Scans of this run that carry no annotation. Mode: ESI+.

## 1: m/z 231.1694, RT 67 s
97.956	8
100.045	9
110.114	8
116.072	100
117.075	16
130.065	9
131.957	7
132.104	11
133.991	7
137.073	6
140.003	8
156.101	4
168.103	8
170.069	8
186.088	7
197.102	6
210.116	9

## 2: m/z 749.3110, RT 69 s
102.057	20
120.081	100
130.046	17
147.076	41
165.101	89
166.104	22
198.085	51
201.129	14
214.089	16
241.088	35
242.075	14
244.129	50
245.082	16
258.116	20
259.107	49
260.108	20
276.133	53
277.137	32
286.102	24
310.104	14
311.087	46
318.135	15
327.128	16
328.110	50
345.161	39
374.128	18
474.198	19
749.309	43

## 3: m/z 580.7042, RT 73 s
130.050	38
147.074	53
156.104	15
183.110	13
185.058	16
199.069	17
201.122	100
202.127	24
215.138	13
217.086	19
227.067	23
229.115	12
230.119	16
231.096	20
244.133	23
245.074	31
245.130	13
256.091	18
262.100	69
276.139	15
286.135	19
343.134	14
354.112	17
396.178	15
444.171	13
484.202	17
553.219	15
575.753	14

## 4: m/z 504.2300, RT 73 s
116.068	23
129.064	20
130.048	18
133.060	100
134.063	13
147.075	18
157.134	15
167.080	11
171.076	20
182.045	11
187.116	12
198.092	14
199.072	18
203.103	18
213.090	18
223.096	11
227.103	16
229.155	28
230.115	13
241.084	23
242.080	15
243.133	68
244.089	34
263.138	21
282.109	12
283.095	15
338.092	11
344.188	13

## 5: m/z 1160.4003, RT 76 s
183.142	10
244.124	13
256.094	10
355.158	13
359.269	11
484.196	25
486.230	12
543.196	11
562.219	12
571.238	25
582.174	14
641.135	13
654.276	10
670.220	10
681.225	14
749.308	14
801.331	14
819.297	10
835.293	13
899.299	16
900.314	11
916.361	10
1062.421	35
1063.423	19
1064.437	11
1065.493	10
1143.403	10
1160.398	100

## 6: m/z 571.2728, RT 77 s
129.104	10
134.062	6
165.098	5
184.106	5
185.055	9
187.107	100
188.112	10
201.118	23
211.105	7
240.094	14
244.135	6
251.143	5
256.095	6
258.107	19
259.110	8
268.091	26
269.088	5
270.089	7
279.133	7
286.103	26
287.109	8
290.167	6
339.168	7
342.099	7
342.133	6
367.159	13
385.172	5
457.139	5

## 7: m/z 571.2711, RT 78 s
102.052	8
126.057	9
185.055	9
186.057	9
187.063	8
187.107	100
188.117	16
199.067	14
201.099	10
201.124	17
215.142	8
226.114	16
229.116	14
238.078	9
241.082	10
245.109	18
249.104	9
258.111	13
262.120	10
267.079	8
268.092	53
268.127	9
269.084	13
282.105	11
286.104	26
338.102	8
339.157	9
367.159	9

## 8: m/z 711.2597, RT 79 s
167.080	46
173.091	11
185.096	11
199.108	21
227.101	60
229.119	15
247.130	17
296.127	90
321.155	43
322.155	16
326.172	15
344.182	66
349.154	50
361.177	14
367.153	13
413.201	100
414.204	27
468.195	10
478.190	33
549.283	12
577.175	10
577.269	16
594.195	13
595.277	43
596.277	14
613.288	20
614.289	26
615.299	14

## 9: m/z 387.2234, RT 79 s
100.074	11
116.070	35
127.041	10
144.045	9
145.098	79
150.054	10
155.083	9
157.065	10
173.097	36
173.147	10
185.097	13
187.107	100
195.079	11
201.127	13
215.117	11
215.149	11
216.148	11
225.066	11
231.133	9
259.103	10
261.127	11
271.169	13
280.052	10
283.189	11
288.198	13
292.115	10
302.099	13
353.141	11

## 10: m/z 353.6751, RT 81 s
102.055	9
104.052	25
120.080	8
124.039	9
127.087	100
128.090	6
129.102	20
130.087	31
147.113	57
148.119	11
155.079	16
159.080	6
166.086	8
175.091	36
181.057	13
199.070	8
201.122	18
217.080	15
227.066	16
233.094	26
235.105	6
242.184	12
245.072	36
260.199	37
261.089	11
261.197	13
262.096	8
328.116	8

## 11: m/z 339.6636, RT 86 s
95.061	5
110.072	9
111.078	9
122.103	5
130.047	16
139.095	5
147.078	7
148.074	8
164.064	5
175.101	6
189.075	16
191.087	5
207.090	5
218.056	10
227.099	7
228.109	7
235.083	100
236.084	11
236.137	5
244.129	21
244.178	5
249.101	7
266.125	6
287.125	6
294.119	21
304.105	92
322.115	60
323.144	8

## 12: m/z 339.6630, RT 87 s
130.052	10
130.068	7
147.077	25
155.099	5
189.075	7
192.069	5
193.073	10
199.076	7
217.072	11
219.084	5
221.093	6
227.106	16
232.143	5
235.082	100
236.083	6
244.089	5
244.129	11
244.162	7
245.103	6
266.119	5
281.164	7
286.110	5
294.119	10
304.104	86
305.111	11
322.115	49
323.111	7
323.146	7

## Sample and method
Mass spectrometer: maXis
Method: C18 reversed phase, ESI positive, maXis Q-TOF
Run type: medium control
Data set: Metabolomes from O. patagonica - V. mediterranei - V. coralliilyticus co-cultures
